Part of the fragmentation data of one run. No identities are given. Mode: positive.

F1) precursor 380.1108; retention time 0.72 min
MAIN PEAKS (>20%):
138.0648	181.0721	203.0535	255.0388	273.0505
OTHER PEAKS (<20%):
163.0624	182.0766	204.0572	221.0665	237.0268	274.0458	291.0607

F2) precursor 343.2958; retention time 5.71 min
MAIN PEAKS (>20%):
240.2332
OTHER PEAKS (<20%):
85.1016	100.9908	183.1740	241.2363

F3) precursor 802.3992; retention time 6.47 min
MAIN PEAKS (>20%):
152.0697	337.2727	538.2925	556.3035	557.3028
OTHER PEAKS (<20%):
122.0605	140.0721	220.0383	294.0772	338.2773	478.2899	539.2983	558.3145	586.3192	587.3178	604.3262	605.3302	802.3991

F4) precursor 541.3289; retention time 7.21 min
MAIN PEAKS (>20%):
104.1060	146.9809	485.2636	539.3193
OTHER PEAKS (<20%):
86.0970	135.0040	339.2888	476.2115	486.2653

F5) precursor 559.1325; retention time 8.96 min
MAIN PEAKS (>20%):
559.1323
OTHER PEAKS (<20%):
223.0657	224.0697	225.0464	227.0458	285.0172	287.0027	299.0621	300.0656	301.0569	302.0567	355.0666	356.0706	357.0685	358.0680

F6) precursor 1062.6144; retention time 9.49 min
MAIN PEAKS (>20%):
597.4879	598.4891
OTHER PEAKS (<20%):
220.0361	250.0469	430.1129	466.1362	599.4947	816.5182	817.5192	846.5280	864.5441	865.5317	1026.5870	1044.5978	1062.6169

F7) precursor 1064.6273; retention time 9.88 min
MAIN PEAKS (>20%):
599.5037	600.5070	818.5341
OTHER PEAKS (<20%):
152.0690	220.0374	263.2353	448.1193	466.1321	601.5111	819.5376	848.5439	1028.6101	1064.6349

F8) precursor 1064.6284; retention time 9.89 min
MAIN PEAKS (>20%):
599.5039	600.5064
OTHER PEAKS (<20%):
152.0704	220.0369	250.0452	263.2346	448.1208	466.1328	601.5100	818.5349	819.5348	848.5417	1064.6350

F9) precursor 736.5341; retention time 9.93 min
MAIN PEAKS (>20%):
736.5338
OTHER PEAKS (<20%):
184.0718

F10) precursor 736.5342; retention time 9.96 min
MAIN PEAKS (>20%):
736.5329
OTHER PEAKS (<20%):
184.0717	284.8128	556.4698

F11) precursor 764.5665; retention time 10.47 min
MAIN PEAKS (>20%):
764.5650
OTHER PEAKS (<20%):
184.0743	284.8131

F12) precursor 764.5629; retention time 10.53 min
MAIN PEAKS (>20%):
764.5635
OTHER PEAKS (<20%):
184.0719	520.5841	761.5463

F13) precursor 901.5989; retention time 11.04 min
MAIN PEAKS (>20%):
901.5971
OTHER PEAKS (<20%):
87.0447	99.0789	229.1444	326.0558	417.2473	649.4032	707.4509	708.4601	899.5416	899.6230

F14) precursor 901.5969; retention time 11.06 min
MAIN PEAKS (>20%):
901.5981
OTHER PEAKS (<20%):
190.9040	200.1188	591.3614	649.4131	823.5322

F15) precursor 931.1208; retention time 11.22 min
MAIN PEAKS (>20%):
931.1185
OTHER PEAKS (<20%):
164.0096	475.2874	621.4907	649.4079	707.4721	762.5011	763.5072

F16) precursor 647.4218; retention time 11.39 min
MAIN PEAKS (>20%):
647.4221
OTHER PEAKS (<20%):
452.2841	632.4233	645.5042

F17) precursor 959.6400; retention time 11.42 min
MAIN PEAKS (>20%):
959.6413
OTHER PEAKS (<20%):
319.2106	417.2484	591.3787	707.4552

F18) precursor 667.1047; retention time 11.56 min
MAIN PEAKS (>20%):
667.1037
OTHER PEAKS (<20%):
622.0291	651.7750	652.4439

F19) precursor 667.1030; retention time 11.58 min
MAIN PEAKS (>20%):
667.1060
OTHER PEAKS (<20%):
475.2891	622.0259	649.4101	651.4351	651.7673	652.1044

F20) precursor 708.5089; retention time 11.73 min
MAIN PEAKS (>20%):
495.2662	496.2695	551.3271	552.3276	607.3889	608.3943	663.4556	664.4601
OTHER PEAKS (<20%):
439.2041	440.2104	552.3799	607.3258	609.3920	665.4611	705.4565	705.7944	706.4535	708.5034

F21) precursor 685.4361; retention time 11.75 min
MAIN PEAKS (>20%):
685.4360
OTHER PEAKS (<20%):
671.1175

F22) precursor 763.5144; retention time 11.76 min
MAIN PEAKS (>20%):
101.0709
OTHER PEAKS (<20%):
102.0570	102.0750	120.9664	164.0096	520.5841	599.5065	621.4761	719.4738	720.4666	763.5052

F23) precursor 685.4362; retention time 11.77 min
MAIN PEAKS (>20%):
685.4364

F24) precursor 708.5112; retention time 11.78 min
MAIN PEAKS (>20%):
495.2671	496.2702	551.3293	552.3322	607.3928	608.3956	663.4540	664.4567
OTHER PEAKS (<20%):
439.2058	440.2098	497.2712	553.3325	609.3982	665.4598

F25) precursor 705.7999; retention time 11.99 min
MAIN PEAKS (>20%):
705.7984
OTHER PEAKS (<20%):
475.2874	476.2965	495.2693	551.3246	552.3270	591.3810	607.3961	608.3931	641.5118	663.4548	690.1295

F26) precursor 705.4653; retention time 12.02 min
MAIN PEAKS (>20%):
705.4671
OTHER PEAKS (<20%):
417.2417	495.2668	533.3350	551.3221	607.3915	608.3870	641.5093	663.4529	690.1279	690.4672

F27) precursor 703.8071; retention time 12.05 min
MAIN PEAKS (>20%):
394.2420	423.2688	452.2837	495.2711	510.3324	533.3271	551.3304	607.3914	649.4174	663.4531	690.1311	690.4686	690.8024	691.1381

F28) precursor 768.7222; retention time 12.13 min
MAIN PEAKS (>20%):
161.1317	520.5820	521.5869	768.7249
OTHER PEAKS (<20%):
91.0556	105.0732	268.2944	270.3134	518.5687	522.5858	534.5983	536.5759	537.5763	560.5774	606.5786	608.5939	724.7370	725.7296

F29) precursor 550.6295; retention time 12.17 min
MAIN PEAKS (>20%):
550.6294

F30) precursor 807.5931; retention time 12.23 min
MAIN PEAKS (>20%):
807.5969
OTHER PEAKS (<20%):
523.3237	524.3417	525.3379

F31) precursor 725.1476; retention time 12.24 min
MAIN PEAKS (>20%):
685.4399	686.4420	725.1470
OTHER PEAKS (<20%):
423.2578	452.2873	481.2964	687.4377	709.8184

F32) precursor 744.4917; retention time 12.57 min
MAIN PEAKS (>20%):
744.4916
OTHER PEAKS (<20%):
617.5191	728.8214	729.1605	729.4919

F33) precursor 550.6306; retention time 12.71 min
MAIN PEAKS (>20%):
550.6309
OTHER PEAKS (<20%):
550.3715

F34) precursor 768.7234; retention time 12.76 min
MAIN PEAKS (>20%):
520.5826	521.5844	768.7244
OTHER PEAKS (<20%):
105.0715	161.1323	162.1385	268.2985	518.5646	522.5887	534.6018	536.5777	560.5703	606.5797	608.5984	609.6127	722.7205	724.7374	725.7409

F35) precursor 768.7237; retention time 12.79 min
MAIN PEAKS (>20%):
161.1303	520.5828	521.5875	768.7241
OTHER PEAKS (<20%):
105.0690	119.0872	159.1152	268.2986	522.5920	534.5928	536.5785	537.5791	560.5787	606.5864	607.5814	608.5916	722.7285	724.7399

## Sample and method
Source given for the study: food metagenome
Acquired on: maXis
Preparation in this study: Ethanol extraction of food; C18 reversed-phase UHPLC, Bruker maXis Impact QTOF, positive polarity LC-MS/MS.
Method: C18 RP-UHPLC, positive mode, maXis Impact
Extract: ethanol
Study: GFOP - Food - Plate23 candy complex
